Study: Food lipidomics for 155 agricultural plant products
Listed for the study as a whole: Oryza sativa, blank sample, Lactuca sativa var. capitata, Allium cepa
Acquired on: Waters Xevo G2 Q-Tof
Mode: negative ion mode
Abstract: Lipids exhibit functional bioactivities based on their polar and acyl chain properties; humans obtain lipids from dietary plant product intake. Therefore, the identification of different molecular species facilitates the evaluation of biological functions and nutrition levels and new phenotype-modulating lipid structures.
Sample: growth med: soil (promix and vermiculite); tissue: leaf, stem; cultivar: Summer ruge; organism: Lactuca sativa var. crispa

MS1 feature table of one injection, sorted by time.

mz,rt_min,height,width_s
210.953,1.27,4.4e2,2
180.922,1.27,3.9e2,1
162.839,1.27,4.7e2,1
168.886,1.27,1.5e2,2
214.880,1.28,1.6e2,2
210.948,1.28,3.8e2,2
143.862,1.28,2.0e2,2
671.470,1.29,3.5e2,1
180.840,1.30,6.3e2,5
132.867,1.30,3.9e2,1
141.866,1.30,2.8e2,2
693.449,1.30,2.3e2,2
562.316,1.30,2.5e2,1
134.866,1.30,2.8e2,2
322.723,1.31,2.5e2,4
142.883,1.31,1.7e2,3
210.952,1.31,3.5e2,2
168.891,1.31,1.7e2,3
722.382,1.32,4.5e2,4
722.362,1.32,4.2e2,4
252.993,1.33,3.6e2,3
252.996,1.33,1.9e2,2
143.866,1.33,3.7e2,3
221.840,1.33,1.8e2,2
134.868,1.34,3.4e2,2
164.837,1.34,2.0e2,7
203.942,1.34,1.5e2,2
144.882,1.34,1.6e2,3
195.806,1.35,3.0e2,2
738.356,1.35,2.1e2,2
180.923,1.35,6.1e2,2
672.486,1.35,1.7e2,1
210.950,1.36,4.0e2,4
474.269,1.36,2.2e2,2
180.843,1.37,5.2e2,2
164.833,1.37,2.5e2,2
168.887,1.38,2.4e2,3
214.885,1.38,1.9e2,1
189.857,1.38,5.3e2,2
221.844,1.39,2.7e2,1
141.869,1.39,5.0e2,6
210.947,1.39,4.1e2,3
695.458,1.39,2.8e2,3
693.445,1.39,2.5e2,3
341.045,1.40,1.5e2,2
206.976,1.40,3.0e2,3
474.262,1.41,2.1e2,2
180.918,1.42,5.6e2,1
219.850,1.42,3.2e2,3
107.024,1.42,2.3e2,4
562.314,1.42,2.8e2,3
256.956,1.43,2.7e2,4
322.716,1.43,2.3e2,7
178.978,1.43,2.1e2,3
199.806,1.43,2.2e2,5
150.067,1.44,1.7e2,2
160.842,1.44,5.2e2,7
182.921,1.44,4.3e2,7
293.180,1.44,3.0e2,3
210.954,1.44,2.5e2,1
189.860,1.44,5.3e2,2
132.868,1.45,3.4e2,2
162.843,1.45,3.8e2,2
174.959,1.46,2.3e2,7
195.810,1.46,4.2e2,2
293.176,1.46,2.8e2,2
221.840,1.46,2.4e2,5
320.717,1.46,1.8e2,3
771.480,1.47,3.3e2,3
210.950,1.48,3.9e2,2
180.924,1.48,3.6e2,5
550.288,1.48,6.8e2,3
197.812,1.48,2.5e2,3
638.185,1.50,2.0e2,2
206.974,1.51,3.3e2,3
613.227,1.51,3.3e2,3
185.153,1.51,2.4e2,4
178.977,1.51,1.6e2,4
598.320,1.52,2.7e2,3
839.484,1.52,2.0e2,3
327.186,1.53,3.3e2,3
144.881,1.53,2.9e2,3
197.809,1.53,3.1e2,2
255.826,1.53,1.5e2,2
102.949,1.54,2.1e2,2
210.950,1.54,4.9e2,5
638.162,1.54,1.6e2,2
168.888,1.55,2.1e2,2
187.862,1.55,6.0e2,5
277.221,1.55,4.2e2,4
189.858,1.55,4.1e2,1
137.011,1.55,2.0e2,1
122.896,1.56,2.5e2,2
143.864,1.56,1.8e2,2
256.952,1.56,1.5e2,4
141.871,1.56,5.7e2,6
515.315,1.56,1.8e2,3
552.278,1.57,3.3e2,4
611.274,1.57,3.1e2,4
134.867,1.57,3.0e2,5
